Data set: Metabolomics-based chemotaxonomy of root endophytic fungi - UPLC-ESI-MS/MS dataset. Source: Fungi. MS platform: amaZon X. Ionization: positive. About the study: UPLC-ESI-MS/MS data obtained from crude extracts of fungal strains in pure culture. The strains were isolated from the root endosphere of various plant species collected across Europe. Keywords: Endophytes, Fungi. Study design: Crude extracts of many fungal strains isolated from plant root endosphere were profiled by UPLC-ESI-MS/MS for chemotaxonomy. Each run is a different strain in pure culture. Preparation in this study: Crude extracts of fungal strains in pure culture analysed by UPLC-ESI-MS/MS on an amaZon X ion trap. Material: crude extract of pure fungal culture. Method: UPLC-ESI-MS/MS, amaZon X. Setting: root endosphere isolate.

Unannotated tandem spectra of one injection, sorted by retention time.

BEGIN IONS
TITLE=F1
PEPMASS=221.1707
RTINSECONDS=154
111.085 46
159.072 36
161.074 37
177.070 100
179.018 71
185.133 37
193.105 38
201.177 32
202.086 51
203.080 85
END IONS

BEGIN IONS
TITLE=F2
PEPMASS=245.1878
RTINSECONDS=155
159.122 35
185.078 41
189.107 26
199.119 53
201.145 38
203.044 27
209.101 32
215.065 70
217.127 64
227.112 100
END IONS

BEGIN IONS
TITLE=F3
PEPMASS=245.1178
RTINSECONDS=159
143.068 24
159.119 33
171.107 37
185.092 32
189.065 38
199.101 92
203.134 33
215.076 78
217.111 65
227.060 100
END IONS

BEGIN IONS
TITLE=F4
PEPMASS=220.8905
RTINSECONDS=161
161.070 55
165.089 12
177.039 23
177.806 14
179.033 14
193.198 16
200.872 45
201.127 14
202.157 100
203.071 28
END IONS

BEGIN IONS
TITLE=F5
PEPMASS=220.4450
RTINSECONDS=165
161.096 37
166.991 11
174.178 7
177.959 9
190.115 7
200.839 29
201.173 6
201.760 8
202.090 100
203.050 11
END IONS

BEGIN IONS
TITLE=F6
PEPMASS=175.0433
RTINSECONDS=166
131.118 100
131.897 43
136.897 22
145.022 50
155.020 59
156.084 41
156.892 15
157.092 11
158.973 63
END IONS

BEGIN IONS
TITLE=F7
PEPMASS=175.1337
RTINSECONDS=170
111.054 88
113.990 22
127.958 18
132.147 100
145.120 43
149.923 7
155.991 22
156.918 65
157.895 17
158.923 9
END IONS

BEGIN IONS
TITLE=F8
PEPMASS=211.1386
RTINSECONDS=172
135.071 42
136.147 8
152.178 9
163.005 22
165.111 7
173.030 22
175.082 15
191.099 100
192.076 18
193.093 33
END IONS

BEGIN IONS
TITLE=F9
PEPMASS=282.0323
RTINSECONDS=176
180.039 13
205.052 100
206.129 14
220.065 18
231.052 19
245.229 10
247.217 32
263.070 42
264.056 7
265.215 23
END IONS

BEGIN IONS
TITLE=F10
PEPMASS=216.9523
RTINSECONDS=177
126.898 30
137.073 30
159.138 60
170.868 56
173.141 84
175.065 28
189.103 30
197.089 100
197.951 29
198.952 34
END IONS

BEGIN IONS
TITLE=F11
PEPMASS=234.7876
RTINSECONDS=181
145.089 10
161.113 8
173.119 56
175.096 100
176.141 11
187.103 14
189.160 10
215.126 50
216.161 7
217.117 16
END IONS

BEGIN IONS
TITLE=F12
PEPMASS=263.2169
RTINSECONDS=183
143.102 21
177.106 38
189.078 25
199.093 36
207.094 44
217.086 21
227.097 52
235.034 18
243.149 23
245.132 100
END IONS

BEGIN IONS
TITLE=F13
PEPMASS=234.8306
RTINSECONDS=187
123.078 8
173.096 54
174.086 8
175.114 100
176.089 10
187.103 16
189.109 15
215.133 78
216.149 10
217.115 28
END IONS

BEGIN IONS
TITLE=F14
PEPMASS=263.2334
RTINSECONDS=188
161.064 12
177.073 20
185.133 15
189.054 18
199.130 32
207.095 22
217.137 18
227.124 37
235.012 15
245.122 100
END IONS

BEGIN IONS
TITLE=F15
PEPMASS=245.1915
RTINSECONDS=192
157.170 39
171.086 43
185.145 58
189.140 50
199.094 48
201.117 38
209.091 40
215.086 64
217.093 98
227.080 100
END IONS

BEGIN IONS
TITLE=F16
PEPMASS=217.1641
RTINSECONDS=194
143.022 43
157.103 31
161.114 25
171.193 45
173.094 100
187.061 26
188.057 26
197.040 62
199.187 54
200.914 61
END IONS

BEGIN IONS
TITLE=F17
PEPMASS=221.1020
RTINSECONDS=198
111.059 51
135.134 47
161.078 57
162.082 56
165.049 46
177.049 67
191.042 48
193.061 100
201.114 68
203.124 61
END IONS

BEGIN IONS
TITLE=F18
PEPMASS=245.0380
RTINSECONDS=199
159.166 32
171.086 51
175.087 35
185.128 28
189.047 25
199.122 63
203.108 53
215.088 56
217.144 41
227.124 100
END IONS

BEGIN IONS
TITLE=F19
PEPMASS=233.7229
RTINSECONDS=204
157.166 9
159.112 11
173.059 60
175.109 100
187.112 12
189.023 8
191.016 23
197.100 8
205.089 26
215.132 80
END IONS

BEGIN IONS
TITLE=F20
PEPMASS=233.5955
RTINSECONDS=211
111.153 3
145.160 4
157.105 10
173.092 56
175.082 100
187.082 12
189.062 4
197.109 4
214.075 14
215.100 57
END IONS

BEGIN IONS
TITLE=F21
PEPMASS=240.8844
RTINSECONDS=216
118.013 2
153.083 23
171.076 3
195.079 15
197.039 2
209.047 6
221.036 100
222.057 10
223.075 6
END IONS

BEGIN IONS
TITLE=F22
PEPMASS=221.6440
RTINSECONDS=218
111.053 54
152.022 40
163.125 84
174.022 45
175.070 34
177.021 30
191.060 30
193.049 46
202.047 100
203.142 96
END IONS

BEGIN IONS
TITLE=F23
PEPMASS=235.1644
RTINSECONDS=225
147.074 11
159.104 15
161.123 18
173.104 42
175.114 100
187.119 12
189.136 28
199.103 16
215.108 68
217.129 60
END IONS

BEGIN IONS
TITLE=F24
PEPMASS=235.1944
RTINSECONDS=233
157.101 11
161.080 25
173.100 49
175.124 100
176.109 11
187.111 12
189.136 21
199.109 18
215.099 62
217.132 60
END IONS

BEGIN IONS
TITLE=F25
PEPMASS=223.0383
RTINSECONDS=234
135.076 2
149.083 6
163.069 46
177.091 4
181.069 47
187.049 22
191.051 10
193.036 3
195.081 5
205.052 100
END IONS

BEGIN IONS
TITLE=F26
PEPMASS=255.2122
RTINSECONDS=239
151.050 11
193.052 26
195.044 24
207.020 5
213.098 4
219.020 24
220.994 5
235.089 15
236.127 9
237.057 100
END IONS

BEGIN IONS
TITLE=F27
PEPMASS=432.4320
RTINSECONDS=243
177.071 2
309.129 2
371.165 4
373.007 3
403.110 100
404.134 18
413.046 3
414.245 4
415.207 83
416.168 22
END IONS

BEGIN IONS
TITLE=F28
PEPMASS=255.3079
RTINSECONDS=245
193.002 21
194.057 26
195.034 22
199.127 20
219.139 30
221.066 36
235.016 55
236.054 23
237.043 100
238.139 18
END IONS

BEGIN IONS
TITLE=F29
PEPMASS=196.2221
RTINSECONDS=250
118.959 6
133.099 12
150.115 9
151.135 45
153.069 10
154.089 100
154.905 8
163.037 17
177.108 30
178.209 12
END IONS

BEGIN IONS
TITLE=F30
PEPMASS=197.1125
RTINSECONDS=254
123.081 67
153.133 100
154.022 33
164.106 3
176.921 67
179.147 29
END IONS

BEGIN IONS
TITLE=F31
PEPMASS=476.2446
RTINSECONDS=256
229.122 20
239.060 3
271.058 3
431.047 2
441.154 6
456.887 3
458.151 2
458.806 4
459.223 100
460.228 22
END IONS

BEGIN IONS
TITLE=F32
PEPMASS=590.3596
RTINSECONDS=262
468.022 18
502.075 27
510.034 16
528.053 30
529.009 17
530.008 33
541.979 18
554.056 25
571.994 100
573.002 38
END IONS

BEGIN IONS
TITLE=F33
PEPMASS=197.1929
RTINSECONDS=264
136.022 37
137.084 57
151.021 34
152.978 45
153.147 54
158.993 84
165.053 66
168.991 100
177.058 44
179.052 25
END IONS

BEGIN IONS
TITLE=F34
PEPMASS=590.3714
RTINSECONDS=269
468.078 22
502.073 38
528.047 41
529.042 19
530.024 35
542.029 22
553.996 20
560.043 22
572.017 100
572.996 40
END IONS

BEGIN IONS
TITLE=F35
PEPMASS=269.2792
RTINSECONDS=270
207.071 22
221.080 16
222.077 2
233.029 100
234.043 15
239.085 2
251.046 73
252.089 4
END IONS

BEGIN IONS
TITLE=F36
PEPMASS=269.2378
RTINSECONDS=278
189.073 2
207.091 21
221.031 20
233.035 100
234.095 3
239.019 2
249.015 8
250.123 3
251.053 80
253.030 3
END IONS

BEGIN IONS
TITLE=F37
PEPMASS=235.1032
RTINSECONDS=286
145.102 10
161.154 11
173.126 48
175.103 100
187.115 9
189.173 30
199.083 11
205.027 10
215.118 49
217.128 50
END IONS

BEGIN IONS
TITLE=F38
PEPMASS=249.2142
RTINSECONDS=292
161.024 3
191.010 15
193.077 7
205.059 4
206.013 28
207.054 2
221.062 100
231.076 4
234.018 25
END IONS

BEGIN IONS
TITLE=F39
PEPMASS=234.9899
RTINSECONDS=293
157.078 10
161.067 21
173.079 49
175.089 100
187.097 17
189.111 27
199.097 17
207.069 15
215.082 71
217.150 43
END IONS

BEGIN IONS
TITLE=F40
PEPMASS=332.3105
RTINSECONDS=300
148.037 8
180.057 73
196.082 10
198.071 5
214.078 18
296.105 100
297.089 13
313.102 5
313.694 6
314.102 23
END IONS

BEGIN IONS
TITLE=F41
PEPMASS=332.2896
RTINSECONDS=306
180.049 12
196.041 4
198.084 2
214.136 5
296.118 100
297.097 21
314.117 12
END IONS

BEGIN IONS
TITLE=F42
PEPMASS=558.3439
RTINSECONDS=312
457.085 7
470.057 100
471.066 41
482.105 7
496.066 14
497.127 9
514.038 32
515.047 33
540.081 16
541.015 8
END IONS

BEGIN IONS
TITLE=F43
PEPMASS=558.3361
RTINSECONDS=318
457.096 7
470.063 100
471.080 41
472.042 9
482.065 12
496.042 12
514.064 34
515.070 25
540.030 18
541.044 12
END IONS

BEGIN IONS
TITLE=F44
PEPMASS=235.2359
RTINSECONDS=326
163.126 17
173.106 16
175.108 16
189.090 51
191.075 61
193.069 25
207.086 100
215.113 12
217.063 41
220.043 39
END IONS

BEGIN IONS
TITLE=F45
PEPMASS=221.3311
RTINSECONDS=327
107.021 14
111.084 39
137.022 12
172.897 27
177.073 72
178.073 4
178.959 10
191.056 19
192.098 41
193.091 100
END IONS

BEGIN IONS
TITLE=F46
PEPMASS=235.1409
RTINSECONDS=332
159.130 81
173.110 34
175.109 69
189.086 61
191.070 100
193.054 50
207.075 91
215.127 90
217.095 88
220.061 62
END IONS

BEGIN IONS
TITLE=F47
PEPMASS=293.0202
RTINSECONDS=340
157.125 25
203.094 30
229.171 78
231.102 43
247.140 37
249.102 28
257.124 37
261.120 34
273.106 100
275.106 67
END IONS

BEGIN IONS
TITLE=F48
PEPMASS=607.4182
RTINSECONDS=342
372.197 74
375.133 82
478.951 89
526.987 47
547.017 44
560.958 52
571.071 64
588.101 63
589.185 100
591.242 40
END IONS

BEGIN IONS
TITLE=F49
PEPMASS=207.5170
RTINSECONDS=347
117.131 12
135.149 12
147.022 13
149.136 45
165.100 9
175.062 74
177.991 14
179.136 100
188.178 5
189.053 6
END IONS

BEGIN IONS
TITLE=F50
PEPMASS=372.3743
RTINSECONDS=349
191.065 16
311.043 29
329.068 26
335.124 29
337.036 23
341.152 100
353.142 67
354.049 63
355.035 51
370.052 22
END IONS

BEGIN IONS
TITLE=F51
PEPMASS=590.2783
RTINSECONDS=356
510.068 47
511.064 16
528.083 47
529.096 17
554.027 38
555.026 19
570.049 7
572.026 100
572.998 27
574.005 7
END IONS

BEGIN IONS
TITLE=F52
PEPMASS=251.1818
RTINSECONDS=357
191.121 3
207.122 21
221.051 86
233.055 100
END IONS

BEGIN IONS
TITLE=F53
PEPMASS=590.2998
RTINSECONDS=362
466.104 5
510.054 45
511.048 23
528.055 46
529.048 21
553.989 39
555.005 19
572.013 100
573.010 34
573.988 8
END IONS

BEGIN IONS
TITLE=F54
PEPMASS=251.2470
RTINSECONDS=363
177.093 4
191.100 2
207.065 33
221.038 86
222.108 2
233.017 100
234.090 3
END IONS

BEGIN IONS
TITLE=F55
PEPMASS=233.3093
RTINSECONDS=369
159.105 28
173.059 22
175.073 25
177.072 58
187.135 24
191.058 16
205.036 100
213.121 35
214.138 16
215.131 29
END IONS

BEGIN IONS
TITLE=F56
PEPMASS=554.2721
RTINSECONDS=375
502.970 34
507.055 14
508.006 18
520.979 100
522.003 27
522.999 14
536.047 48
537.021 92
538.017 20
538.961 42
END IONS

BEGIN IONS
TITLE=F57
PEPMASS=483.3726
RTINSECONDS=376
205.051 5
233.069 73
234.052 9
235.107 6
245.053 12
262.995 5
433.086 4
439.152 7
465.101 100
466.093 23
END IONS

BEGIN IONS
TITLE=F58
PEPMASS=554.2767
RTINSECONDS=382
474.045 21
503.027 21
512.027 15
517.999 15
521.007 100
522.000 26
536.008 42
537.028 71
538.009 20
538.948 27
END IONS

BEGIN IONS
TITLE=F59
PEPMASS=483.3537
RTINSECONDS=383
166.075 20
233.083 36
245.072 10
446.191 12
447.200 11
448.208 26
464.212 30
465.078 82
466.144 100
467.220 11
END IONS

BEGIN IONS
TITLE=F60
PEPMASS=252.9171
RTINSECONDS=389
159.064 3
173.116 12
189.129 3
191.107 100
205.081 13
207.056 15
217.088 81
223.044 6
233.076 13
235.040 47
END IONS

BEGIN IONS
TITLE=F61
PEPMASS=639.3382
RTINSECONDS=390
331.114 100
389.151 29
579.205 37
597.044 36
602.086 34
603.188 38
620.092 50
621.046 45
622.138 41
623.094 78
END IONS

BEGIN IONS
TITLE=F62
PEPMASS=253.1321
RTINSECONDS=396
173.053 15
191.104 100
207.109 26
209.055 23
215.052 44
217.037 81
221.061 44
223.065 31
233.103 69
235.079 91
END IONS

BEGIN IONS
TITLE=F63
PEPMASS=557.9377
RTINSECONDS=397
479.041 24
494.060 45
496.079 25
508.028 31
512.010 47
513.089 42
522.022 25
538.050 100
539.084 52
540.055 66
END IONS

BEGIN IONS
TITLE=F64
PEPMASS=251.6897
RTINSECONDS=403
177.111 9
205.053 33
206.056 3
209.091 2
215.035 10
221.083 10
233.034 100
234.021 10
END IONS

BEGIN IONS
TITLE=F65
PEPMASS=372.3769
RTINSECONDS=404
251.143 26
270.103 23
309.114 21
323.082 41
337.114 23
341.135 100
353.035 49
354.171 52
354.921 23
355.203 21
END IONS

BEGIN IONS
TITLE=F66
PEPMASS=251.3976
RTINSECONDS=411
150.055 8
191.077 8
205.044 27
207.052 15
215.003 31
221.074 29
231.184 9
232.138 12
233.054 100
235.016 11
END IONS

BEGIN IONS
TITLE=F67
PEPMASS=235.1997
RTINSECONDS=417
131.103 8
158.981 11
165.083 37
176.044 21
189.105 43
191.101 87
193.006 40
207.082 100
217.026 23
220.039 71
END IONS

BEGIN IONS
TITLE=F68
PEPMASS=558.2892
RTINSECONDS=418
470.086 68
471.119 38
496.093 45
497.072 21
514.124 26
515.067 100
516.052 43
518.140 14
540.075 16
541.020 15
END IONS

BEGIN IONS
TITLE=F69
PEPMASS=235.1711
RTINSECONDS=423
173.099 19
175.094 34
177.087 33
189.106 22
191.049 43
193.035 22
205.068 100
207.071 63
217.140 32
220.040 55
END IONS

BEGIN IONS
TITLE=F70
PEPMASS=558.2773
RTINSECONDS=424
470.014 87
471.061 60
513.105 41
514.055 88
515.083 47
521.309 28
539.207 100
540.115 68
540.959 30
541.204 32
END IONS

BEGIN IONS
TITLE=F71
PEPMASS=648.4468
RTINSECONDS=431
321.936 16
333.978 9
335.001 26
336.992 7
361.969 8
362.865 10
364.922 19
391.953 100
392.896 28
471.026 8
END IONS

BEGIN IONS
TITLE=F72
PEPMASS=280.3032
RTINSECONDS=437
148.010 8
150.056 5
153.060 14
180.049 100
181.045 7
182.055 15
230.072 5
248.994 6
260.140 8
261.100 14
END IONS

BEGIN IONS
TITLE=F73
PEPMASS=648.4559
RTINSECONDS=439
334.992 25
386.159 20
391.961 100
392.959 21
611.184 18
613.202 19
629.233 45
630.176 56
631.122 28
632.170 21
END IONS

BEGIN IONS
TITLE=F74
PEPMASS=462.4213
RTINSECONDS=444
196.139 11
197.107 3
249.134 2
408.224 3
426.255 12
427.276 3
444.257 100
445.217 27
446.233 4
END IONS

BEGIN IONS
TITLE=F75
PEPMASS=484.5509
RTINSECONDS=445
220.145 6
232.976 4
255.150 4
288.129 4
422.183 5
448.286 10
465.154 12
466.189 100
467.210 31
468.192 7
END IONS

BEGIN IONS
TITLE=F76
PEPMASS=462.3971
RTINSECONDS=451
196.126 5
249.145 5
354.175 4
408.205 10
425.216 4
426.238 21
427.232 6
443.206 8
444.219 100
445.209 23
END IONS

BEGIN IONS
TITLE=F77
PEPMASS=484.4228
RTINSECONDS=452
221.107 7
271.128 6
422.226 9
439.130 8
447.175 8
448.196 13
465.171 13
466.205 100
467.158 36
468.244 18
END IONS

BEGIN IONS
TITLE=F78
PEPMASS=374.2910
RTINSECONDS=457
260.088 16
314.141 54
315.152 5
325.175 22
326.185 9
338.146 19
354.174 7
355.177 4
356.156 100
357.165 14
END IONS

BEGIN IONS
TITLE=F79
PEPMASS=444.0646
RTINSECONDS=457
382.201 18
390.222 16
398.218 17
400.236 23
408.259 84
409.236 24
424.245 53
425.236 23
426.219 100
427.215 38
END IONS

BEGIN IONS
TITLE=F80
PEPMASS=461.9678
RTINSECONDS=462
382.285 59
383.279 14
408.255 39
424.230 27
426.250 86
427.259 20
442.244 80
443.261 24
444.240 100
445.225 17
END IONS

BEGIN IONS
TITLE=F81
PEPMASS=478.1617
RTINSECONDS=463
406.200 7
414.242 14
424.235 16
440.222 7
442.201 32
443.208 11
458.205 15
459.295 13
460.204 100
461.191 25
END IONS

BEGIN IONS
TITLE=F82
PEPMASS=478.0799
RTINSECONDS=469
416.277 8
424.243 10
440.236 11
442.215 28
443.206 10
444.196 9
458.207 28
459.209 12
460.233 100
461.193 32
END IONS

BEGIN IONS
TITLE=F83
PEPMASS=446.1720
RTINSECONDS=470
214.108 18
233.192 29
356.235 34
408.229 21
410.266 81
411.254 21
426.256 68
427.255 29
428.239 100
429.244 21
END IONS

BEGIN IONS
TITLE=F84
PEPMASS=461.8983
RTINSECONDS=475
372.225 13
408.247 26
424.250 35
425.277 11
426.254 57
427.245 21
442.250 57
443.194 16
444.205 100
445.226 29
END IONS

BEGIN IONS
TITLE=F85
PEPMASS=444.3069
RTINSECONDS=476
354.196 18
372.195 16
398.225 61
399.176 23
408.190 50
409.205 19
424.209 28
425.295 18
426.231 100
427.211 32
END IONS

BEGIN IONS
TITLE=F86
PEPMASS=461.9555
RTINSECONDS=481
400.252 18
408.284 15
418.202 11
424.220 11
426.220 33
427.199 13
442.234 49
443.208 24
444.232 100
445.236 24
END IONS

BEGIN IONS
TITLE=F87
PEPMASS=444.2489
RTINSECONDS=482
354.157 13
390.244 14
398.191 37
399.223 24
408.250 62
409.212 19
424.171 29
425.236 31
426.208 100
427.200 31
END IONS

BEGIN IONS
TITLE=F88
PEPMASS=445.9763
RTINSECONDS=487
214.103 36
233.153 25
356.192 54
382.212 28
392.206 25
408.208 28
410.254 78
426.251 54
427.273 27
428.205 100
END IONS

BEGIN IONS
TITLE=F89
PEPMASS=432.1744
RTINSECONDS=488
200.091 5
342.212 7
378.250 13
394.267 5
396.231 79
397.216 24
412.224 15
413.191 5
414.217 100
415.202 22
END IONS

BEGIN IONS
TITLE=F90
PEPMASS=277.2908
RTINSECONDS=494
145.114 42
159.103 28
187.129 100
188.125 9
213.152 11
231.129 80
232.133 15
241.149 10
259.126 79
260.167 8
END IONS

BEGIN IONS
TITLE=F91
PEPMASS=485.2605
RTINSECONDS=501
177.082 13
191.038 5
205.054 11
209.091 12
233.041 100
234.086 11
235.056 42
236.116 8
253.079 33
254.066 6
END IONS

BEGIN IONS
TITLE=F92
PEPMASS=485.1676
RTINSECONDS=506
233.058 26
234.054 5
235.051 11
253.077 23
271.075 4
448.191 13
450.209 5
466.225 100
467.213 34
468.215 20
END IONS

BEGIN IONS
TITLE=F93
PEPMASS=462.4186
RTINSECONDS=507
398.284 2
408.234 9
409.252 3
410.202 4
426.234 15
427.326 4
443.263 3
444.248 100
445.206 23
446.278 5
END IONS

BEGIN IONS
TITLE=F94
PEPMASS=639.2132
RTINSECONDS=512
241.182 12
243.137 38
244.132 7
261.106 17
284.182 10
285.158 13
302.187 100
303.153 27
320.198 94
321.184 31
END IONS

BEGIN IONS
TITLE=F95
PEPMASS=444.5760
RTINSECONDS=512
214.082 8
354.181 14
390.232 14
392.228 10
408.222 24
410.253 19
425.293 16
426.214 100
427.216 27
428.259 40
END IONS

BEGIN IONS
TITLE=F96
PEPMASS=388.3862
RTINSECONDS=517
274.161 20
275.148 4
316.163 2
328.179 75
329.145 12
346.188 3
352.173 12
353.193 3
370.184 100
371.168 19
END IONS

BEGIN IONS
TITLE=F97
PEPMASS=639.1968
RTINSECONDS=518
225.206 16
241.186 15
243.094 35
285.183 14
302.219 90
303.104 37
320.181 100
321.224 19
620.190 13
621.182 12
END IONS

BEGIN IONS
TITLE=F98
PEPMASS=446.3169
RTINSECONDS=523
214.073 5
356.193 5
380.269 8
392.248 11
393.258 5
410.237 95
411.280 30
426.266 4
428.261 100
429.257 26
END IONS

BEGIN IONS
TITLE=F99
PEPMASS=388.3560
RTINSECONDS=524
274.143 20
275.141 3
310.183 4
328.198 68
329.213 4
346.187 3
352.189 13
368.235 6
370.161 100
371.189 9
END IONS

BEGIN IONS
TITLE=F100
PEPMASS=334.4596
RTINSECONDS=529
220.227 10
225.136 5
241.156 6
243.159 23
244.172 10
261.106 5
285.176 4
298.222 6
316.189 100
317.216 20
END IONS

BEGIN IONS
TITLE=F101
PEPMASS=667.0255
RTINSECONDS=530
225.178 22
241.186 8
243.128 34
244.123 10
285.275 8
298.178 31
316.194 97
317.153 11
334.178 100
335.185 11
END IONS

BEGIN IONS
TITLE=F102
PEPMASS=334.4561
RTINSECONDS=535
220.160 11
225.156 4
241.217 4
243.149 24
244.181 10
261.167 9
285.178 6
298.208 8
316.199 100
317.218 19
END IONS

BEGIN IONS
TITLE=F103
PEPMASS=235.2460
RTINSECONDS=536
135.108 10
159.085 27
161.141 53
163.058 14
173.090 21
189.125 100
191.134 53
193.038 15
215.125 13
217.048 85
END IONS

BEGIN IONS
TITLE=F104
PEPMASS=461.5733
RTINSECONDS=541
207.082 6
283.111 5
285.179 4
299.200 4
425.311 26
426.269 9
442.279 6
443.265 100
444.273 27
445.223 4
END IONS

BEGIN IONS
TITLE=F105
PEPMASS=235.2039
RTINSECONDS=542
159.077 25
163.138 17
165.073 17
173.123 35
175.125 25
176.033 20
189.074 89
191.107 62
193.081 37
217.063 100
END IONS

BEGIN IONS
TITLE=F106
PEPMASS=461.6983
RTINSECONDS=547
214.085 14
354.204 9
390.226 7
408.252 20
426.245 34
427.198 9
442.207 13
443.316 26
444.238 100
445.245 24
END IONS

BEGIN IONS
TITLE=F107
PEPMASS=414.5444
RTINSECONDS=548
200.025 59
276.116 100
277.095 24
278.144 47
300.168 27
302.141 33
378.219 51
380.283 28
396.178 82
398.241 31
END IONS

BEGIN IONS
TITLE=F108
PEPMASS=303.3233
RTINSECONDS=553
161.128 22
215.195 31
225.190 22
239.209 13
243.163 100
244.177 14
257.168 27
259.168 17
261.149 100
285.117 45
END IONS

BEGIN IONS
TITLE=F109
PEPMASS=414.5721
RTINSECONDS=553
200.073 20
276.138 39
278.127 17
342.143 39
370.191 12
378.276 32
379.197 9
396.204 100
397.180 18
398.152 10
END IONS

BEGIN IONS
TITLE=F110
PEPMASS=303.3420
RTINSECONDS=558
161.137 12
215.180 23
225.203 13
239.176 16
243.162 100
244.216 11
257.178 27
259.173 17
261.138 94
285.157 50
END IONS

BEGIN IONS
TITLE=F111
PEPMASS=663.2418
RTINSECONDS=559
299.169 23
300.157 2
343.118 100
344.130 19
END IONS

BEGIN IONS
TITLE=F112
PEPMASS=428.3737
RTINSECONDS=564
196.114 8
215.136 5
356.214 20
382.267 6
384.269 45
385.278 13
392.265 13
393.236 7
410.244 100
411.231 26
END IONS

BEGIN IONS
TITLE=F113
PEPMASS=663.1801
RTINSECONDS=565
299.147 19
300.176 3
343.144 100
344.157 18
END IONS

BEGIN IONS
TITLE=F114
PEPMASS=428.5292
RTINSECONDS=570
214.152 13
356.197 43
357.205 10
384.251 6
392.241 15
393.210 5
394.253 4
410.252 100
411.236 29
412.230 41
END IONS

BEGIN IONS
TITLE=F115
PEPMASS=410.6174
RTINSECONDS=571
170.120 4
199.158 7
214.086 25
215.136 11
224.118 3
265.152 5
382.257 4
392.245 100
393.259 27
394.300 4
END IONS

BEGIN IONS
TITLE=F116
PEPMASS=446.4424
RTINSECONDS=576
196.094 9
356.253 7
384.295 3
392.247 4
410.247 33
411.217 9
426.290 17
427.291 10
428.268 100
429.249 27
END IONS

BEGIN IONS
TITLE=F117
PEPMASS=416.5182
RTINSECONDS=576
156.150 6
200.093 8
302.210 13
344.181 6
380.261 65
381.224 21
396.276 8
397.283 10
398.246 100
399.242 25
END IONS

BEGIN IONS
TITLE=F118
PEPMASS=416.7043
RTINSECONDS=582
200.066 9
302.177 9
326.218 5
380.270 38
381.259 10
382.248 8
397.285 6
398.243 100
399.211 21
400.230 16
END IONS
